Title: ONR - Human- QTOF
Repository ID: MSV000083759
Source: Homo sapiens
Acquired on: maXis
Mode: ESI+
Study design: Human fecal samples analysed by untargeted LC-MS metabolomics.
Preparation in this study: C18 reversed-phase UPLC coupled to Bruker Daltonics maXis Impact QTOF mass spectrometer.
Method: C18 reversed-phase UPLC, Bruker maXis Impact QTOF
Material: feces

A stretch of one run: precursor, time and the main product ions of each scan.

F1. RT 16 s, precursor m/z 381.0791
        mz       Int.
  203.0525        999
  198.9851        267
  180.9749        211
  216.9928         76
  210.9847         70
  181.9751         40
  381.0806         37
  199.9870         36
  191.0389         34
  301.0155         33
  182.9728         32
  200.9831         30
  240.9978         27
  378.1761         26
  173.0291         26
  155.0229         24
  204.0576         23
  200.0403         22
  379.1840         21
  183.0054         21
  130.0847         20

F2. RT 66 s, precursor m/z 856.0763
        mz       Int.
  235.0569        999
  644.0103        168
  236.0597        122
  233.0777         95
  645.0169         47
  239.0919         47
  239.1306         39

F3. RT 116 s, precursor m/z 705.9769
        mz       Int.
  644.0091        999
  705.9827        222
  645.0127        123
  602.0239        111
  603.0285         48

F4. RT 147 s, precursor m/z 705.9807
        mz       Int.
  644.0089        999
  705.9781        176
  645.0082        128
  602.0222         50
  685.9754         44

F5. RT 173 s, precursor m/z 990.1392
        mz       Int.
  369.1158        999
  644.0081        182
  370.1180        177
  371.1188         43
  387.1196         36

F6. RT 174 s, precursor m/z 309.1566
        mz       Int.
  275.0893        999
  181.0481        588
  225.0751        572
  231.0646        377
  129.0256        364
  276.0941        202
  260.0659        192
  173.0516        133
  307.1148        119
  280.1205        117
  151.0372         87
  182.0488         77
  169.0600         74
  226.0757         73
  275.0558         71
  126.0635         68
  232.0638         59
   84.0797         47
  203.0675         47
  158.0390         45
  277.0984         44
  299.0914         41

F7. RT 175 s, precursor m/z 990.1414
        mz       Int.
  369.1156        999
  370.1183        161
  644.0099        152
  371.1210         41
  645.0120         36
  505.1671         31
  387.1245         27

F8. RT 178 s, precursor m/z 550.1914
        mz       Int.
  303.0860        999
  151.0390        275
  304.0896        238
  305.0930         40
  181.0471         39
  123.0460         33
  139.0378         32
  165.0510         28
  140.0682         28
  193.0477         27
  285.0769         22
  152.0393         21

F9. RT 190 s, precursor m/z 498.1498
        mz       Int.
  185.0806        999
  317.0833        282
  153.0534        213
  170.0568         88
  471.1113         86
  227.0909         84
  186.0831         81
  385.0784         75
  259.0669         73
  369.1187         66
  209.0782         65
  219.0160         64
  403.0882         56
  201.0067         56
  154.0603         55
  206.0555         55
  207.0613         54
  194.0537         50
  281.0987         44
  158.9977         43
  197.0779         42
  251.0921         41
  263.0907         40
  268.0711         38
  125.0580         38
  167.0689         37
  195.0641         37
  229.0694         36

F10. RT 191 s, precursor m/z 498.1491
        mz       Int.
  185.0796        999
  317.0800        270
  471.1171        216
  153.0539        144
  154.0576        132
  209.0807        115
  259.0640        115
  206.0534         99
  486.1271         98
  197.0807         89
  169.0490         83
  263.0921         81
  151.0351         77
  196.0664         77
  133.0467         72
  167.0699         72
  227.0970         71
  285.0594         70

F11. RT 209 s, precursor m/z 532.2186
        mz       Int.
  473.1444        999
  474.1475        287
  275.0909        118
  532.2188         94
  325.1066         59
  297.1122         56
  475.1539         44
  265.0883         41
  342.1118         40
  293.0792         35
  458.1179         24
  143.0351         24
  357.1313         20
  351.0886         20

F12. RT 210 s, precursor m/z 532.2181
        mz       Int.
  473.1437        999
  474.1460        301
  275.0915        129
  325.1079         94
  297.1109         85
  532.2162         81
  342.1090         64
  265.0887         59
  293.0802         56
  475.1521         56
  237.0916         30
  231.0636         28
  143.0330         28
  458.1255         27
  357.1342         26
  276.0944         25
  298.1172         23
  275.0516         20

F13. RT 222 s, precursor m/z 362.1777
        mz       Int.
  107.0489        999
  169.0487        542
  242.1368        145
  331.0962        140
  183.0648        127
  214.1418         99
  165.0543         97
  170.0498         84
   97.0285         77
  108.0535         59
  111.0457         52
  155.0715         51
  347.0931         49
  360.1007         44
  104.1067         40
  275.0936         39
  155.0317         39
  355.1166         38
  139.0739         36
  325.0682         33
  181.0502         31
  352.0908         30
  260.0752         29
  330.1098         28
  332.1031         28
  359.0965         28
  294.0894         27
  348.0999         27

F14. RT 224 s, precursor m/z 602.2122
        mz       Int.
  249.1126        999
  250.1149        188
  397.1257        142
  590.2003        117
  495.1564        100
  187.0764         73
  443.1678         61
  415.1323         40
  459.1320         38
  591.1973         36
  477.1484         35
  221.1169         33
  185.0431         28
  398.1285         27
  416.1326         27
  575.1682         27
  251.1207         27
  189.0959         27
  485.1835         26
  188.0785         26
  237.1119         24
  445.1826         24
  339.1756         23
  519.1459         23
  320.0988         22
  219.0984         22
  181.0475         21
  252.1254         20

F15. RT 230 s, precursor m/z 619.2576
        mz       Int.
  540.0063        999
  477.9883        352
  558.0161        280
  393.9713        214
  475.9921        162
  455.9885        153
  415.9722        123
  619.2569        104
  331.9515        101
  413.9772        100
  351.9605         92
  457.9825         64
  289.9414         58
  541.0073         56
  333.9467         41
  287.9503         40
  353.9566         36
  290.9287         35
  269.9359         33
  291.9402         32
  373.9648         31
  349.9645         28
  411.9822         27
  329.9600         27
  602.0229         26
  416.9593         26
  336.9464         25
  559.0178         24

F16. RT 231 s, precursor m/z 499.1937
        mz       Int.
  499.1938        999
  140.0665         66
  496.2596         55
  497.1942         51

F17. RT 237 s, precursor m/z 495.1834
        mz       Int.
  495.1831        999
  181.0486        935
  433.1806        133
  182.0522         77
  325.0979         63
  493.2375         61
  153.0520         53
  279.1388         43
  351.1411         41
  199.0603         34
  140.0644         33
  267.1570         31
  175.1203         31
  434.1938         29

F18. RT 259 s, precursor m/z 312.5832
        mz       Int.
  181.0490        999
  124.0907        149
  182.0520        134
  125.0581        106
  204.0401        100
  186.0313         98
  268.9713         85
  237.0882         79
  295.0547         77
  211.0715         70
  219.0180         70
  142.0052         64
  110.9771         61
  268.0240         58
  151.0334         54
  201.0062         53
  273.0245         53

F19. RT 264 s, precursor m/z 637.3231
        mz       Int.
  344.1722        999
  637.3230        369
  343.1649        332
  345.1755        250
  469.2573        155
  512.2384        112
  513.2425         40
  470.2601         40
  346.1779         25

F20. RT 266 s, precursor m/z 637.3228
        mz       Int.
  344.1732        999
  637.3207        385
  343.1662        344
  345.1749        223
  469.2577        200
  512.2377        110
  470.2617         49
  510.2112         47
  468.2487         38
  271.1465         35
  513.2433         31
  333.1320         26
  285.1611         21
  346.1768         20

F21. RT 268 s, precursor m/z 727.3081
        mz       Int.
  303.0849        999
  304.0887        158
  293.1826        117
  151.0357        101
  355.0422         91
  180.1015         78
  305.0965         77
  311.0811         75
  490.1378         44
   80.9481         43
  469.1644         43
  600.2175         40
  316.1150         39

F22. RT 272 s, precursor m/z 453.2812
        mz       Int.
  453.2824        999
  451.2317        635
  451.2645        478
  433.2424         44
  335.1809         40
  212.1024         38
  237.1165         37
  435.2774         34
  377.1516         33
  134.0968         33
  149.0590         33
  450.2538         33
  450.2163         32
  195.1004         31
  187.0698         30
  357.1092         30
  180.1029         29

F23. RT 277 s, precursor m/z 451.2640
        mz       Int.
  451.2673        999
  430.3311        459
  449.2492        337
  449.2148        286
  431.3357        231
  435.2704        166
  433.2624        133
  135.0798        117
  161.1337        116
  165.0883         90
  237.1136         86
  393.1903         85
  153.0623         84
  279.0889         84
  273.2186         80
  433.2213         79
  448.2649         79
  141.0887         78
  107.0921         75
  183.1197         73
  281.1572         71

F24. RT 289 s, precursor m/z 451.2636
        mz       Int.
  451.2645        999
  449.2512        446
  449.2156        338
  430.3304        194
  335.1838        140
  393.2234        129
  433.2604        126
  431.3312        116
  333.1704         97
  151.0756         85
  287.1505         56
  245.1349         55
  126.0918         55
  125.0966         52
  435.2361         48
  431.2356         48
  433.2278         48
  391.2070         47
  253.1072         45

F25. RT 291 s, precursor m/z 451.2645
        mz       Int.
  430.3326        999
  451.2634        750
  449.2502        585
  431.3301        453
  449.2129        290
  128.0706        245
  156.0759        159
  432.3376        117
  393.2203        101
  431.2152         80
  129.0772         73
  161.1312         71
  406.2998         66
  110.0718         58
  251.1224         57
  156.0970         54
  279.0865         53
  233.1145         52
  448.1900         48
  167.0675         48
  207.0962         47
  393.1776         45
  135.0779         44
  335.1836         44
  433.2631         43
  448.2436         43
  435.2461         42

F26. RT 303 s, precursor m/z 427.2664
        mz       Int.
  427.2664        999
  425.2505        171
  425.2087         89
  293.1446         65
  153.0879         64
  414.3439         59
   95.0834         50
  109.0643         49
  273.1137         49
  155.1065         48
  161.1322         47
  285.0748         47

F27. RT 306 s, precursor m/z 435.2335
        mz       Int.
  435.2373        999
  433.2602        190
  433.2201        176
  414.3382        156
  417.2592         70
   95.0889         64
  295.1561         56
  242.1237         54
  432.3472         54
  335.1858         49
  418.2560         48
  433.1759         48
  247.1316         46
  309.1270         46

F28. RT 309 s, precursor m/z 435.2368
        mz       Int.
  435.2357        999
  433.2177        429
  433.2559        220
  264.1246        144
  186.0322        114
  377.1896         91
  231.1090         76
  293.1331         76
  227.1263         75
  319.1509         74
  146.0282         66
  417.2215         66
  251.1244         60
  405.1834         56
  124.0855         55
  150.0572         53
  172.0744         53
  145.1029         52
  204.0445         52
  291.1578         52

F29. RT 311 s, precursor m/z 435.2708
        mz       Int.
  435.2706        999
  433.2223        249
  433.2513        234
  319.1494        140
  144.0434         84
  335.1875         80
  417.2315         48
  167.1076         48
  135.0779         37
  377.1917         36
   83.0863         36
  347.1955         35
  125.0990         32

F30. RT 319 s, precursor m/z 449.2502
        mz       Int.
  406.3063        999
  449.2499        818
  447.2343        339
  407.3013        222
  391.2090        101
  156.0783         96
  163.0714         77
  319.1583         73
   99.0427         72
  285.1063         70
  247.0851         67
  391.2954         67
  391.1724         64
  315.0873         63

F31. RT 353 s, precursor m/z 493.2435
        mz       Int.
  493.2422        999
  491.2918        238
  491.2644        208
  249.1089         74
  337.1871         54
  490.2468         48
  285.1480         45
  377.1947         44
  165.0884         44
  145.1010         41

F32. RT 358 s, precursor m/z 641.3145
        mz       Int.
  641.3154        999
  639.3178        272
  639.3704        151
  453.2083        113
  227.1250        112
  137.0572         87
  595.3153         85
  211.0930         66
  623.2988         64
  229.1528         61
  451.2311         59
  409.2294         58
  155.1049         57
  423.1982         56
  189.1121         54
  107.0825         53
  251.1342         53
  309.1265         53
  301.0983         49

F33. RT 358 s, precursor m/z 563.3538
        mz       Int.
  563.3537        999
  561.3405        391
  561.3094        235
  560.3257         90
  153.0922         58
  503.2952         55
  421.2578         52
  505.3087         50
  519.2921         48
  263.2010         47

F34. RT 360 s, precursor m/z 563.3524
        mz       Int.
  563.3566        999
  561.3388        719
  166.0927         71
  213.1090         68
  545.2676         63
  423.2041         63
  505.3201         63
  349.1931         58
  177.0881         57
  163.1095         56
  307.1472         55

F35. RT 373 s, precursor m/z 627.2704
        mz       Int.
  627.2686        999
  624.0350        791
  227.1272        644
  439.1633        564
  453.1815        474
  457.1748        327
  625.3234        277
  213.1098        258
  625.0365        215
  245.0696        212
  440.1695        137
  263.0792        135
  301.0967        118
  542.0120        117
  458.1823        100
  471.1847         97
  228.1274         82
  269.0695         81
  397.1571         80
  624.3077         75
  383.1434         74
  125.0947         71
  189.1108         71
  249.0708         68
  385.1942         60
  454.1847         58
  319.1085         56
  455.2035         56

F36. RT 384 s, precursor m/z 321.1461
        mz       Int.
  227.0587        999
  245.0690        806
  263.0806        400
  209.0491        291
  153.0224        170
  189.0438        150
  125.0962        137
  171.0371        123
  107.0844        106
  301.0935        106
  231.0583         87
  246.0710         77
  183.0328         74
  171.1020         73
  135.1138         66
  165.0209         65
  197.0474         63
  154.0249         57
  215.0622         56
  195.0208         54

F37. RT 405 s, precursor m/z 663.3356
        mz       Int.
  663.3363        999
  249.1091        169
  475.2319        141
  661.3762         86
  227.1237         70
  437.2130         44
  476.2240         39
  335.2263         31
  438.2095         31
  591.2731         28
  659.3744         27
  660.3608         27
  163.1082         27
  477.2426         27

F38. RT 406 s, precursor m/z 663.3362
        mz       Int.
  663.3365        999
  249.1101        315
  475.2319        249
  437.2155        132
  661.3987        100
  171.1015         68
  227.1261         62
  661.3246         60
  123.0414         58
  477.2355         57
  128.9537         52
  211.0994         51
  660.3793         44
  473.2784         42
  228.1333         42
  351.2026         38
  288.1684         37
  319.2162         35
  476.2231         35
  350.1497         34
  185.1199         33

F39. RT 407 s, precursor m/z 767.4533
        mz       Int.
  767.4534        999
  765.4331        312
  437.2153        160
  227.1239         59
  579.3530         59
  721.3810         59
  764.4225         59
  173.1000         58
  455.2217         52
  580.3652         50
  283.0863         49

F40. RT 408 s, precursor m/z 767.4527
        mz       Int.
  767.4490        999
  765.4290        225
  764.4186        123
  579.3510         96
  123.0802         70
  171.1005         62
  437.2201         62
  213.1123         47

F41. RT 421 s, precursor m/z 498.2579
        mz       Int.
  184.0732        999
  104.1072        212
  496.3408        160
  478.3304         53
  185.0765         52
  313.2749         47
   86.0975         43
  258.1095         40
  124.9997         40
  437.2062         23
  105.1096         22
  495.2903         21

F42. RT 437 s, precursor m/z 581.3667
        mz       Int.
  581.3672        999
  579.3468        122
  578.3639         67
  535.3304         34
  305.1343         30

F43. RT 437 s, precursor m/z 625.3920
        mz       Int.
  622.0288        999
  623.0317        234
  540.0058        118
  477.9876         51
  558.0176         37
  475.9943         30
  393.9706         27
  625.3946         27
  455.9869         27
  541.0089         22

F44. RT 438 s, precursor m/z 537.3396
        mz       Int.
  537.3403        999
  535.3220        220
  347.2166         58
  534.3121         52
  159.1151         45
  195.1009         45
  209.0747         39
  237.1114         36
  292.9163         35
  255.1732         35
  275.2064         33

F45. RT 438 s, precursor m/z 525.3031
        mz       Int.
  525.3049        999
  523.3303        197
  522.3203         84
  171.1029         58
  199.1446         56
  337.2350         54

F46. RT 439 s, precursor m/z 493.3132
        mz       Int.
  493.3126        999
  491.3062        138
  419.1790         60
  490.2897         53
  233.1155         49
  475.3034         47
  490.2264         46
  113.0601         43

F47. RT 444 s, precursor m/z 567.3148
        mz       Int.
  567.3132        999
  565.3715        266
  393.2268        153
  379.2162        131
  423.2022         85
  165.0874         63
  564.3691         60
  227.1278         59
  564.3221         52
  197.0780         47
  307.2274         42
  449.2351         40
  380.2144         37
  162.1000         36

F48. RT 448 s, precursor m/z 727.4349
        mz       Int.
  727.4323        999
  725.4006        120
  227.1226         94
  415.2342         94
  125.0957         93
  251.2035         92
  153.0892         90
  725.4473         87
  724.4363         81
  397.2234         75
  121.0640         72
  189.1101         72
  171.1036         65
  523.3300         64
  191.1037         53
  247.2027         49

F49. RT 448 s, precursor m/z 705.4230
        mz       Int.
  705.4239        999
  703.4407        131
  703.4006         81
  125.0969         75
  227.1248         68
  702.4327         65
  644.0182         42
  137.0578         40
  687.3681         39
  167.1006         37

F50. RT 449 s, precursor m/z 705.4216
        mz       Int.
  705.4249        999
  227.1283        159
  703.3997        151
  702.4045        105
  189.1093         73
  457.1661         58
  111.0787         55
   97.0662         53
  231.1156         51
  644.0136         50

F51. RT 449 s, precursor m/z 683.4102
        mz       Int.
  683.4074        999
  681.4205        280
  680.3979         97
  195.0979         57
  292.2213         53
  227.1315         50
  135.0801         45
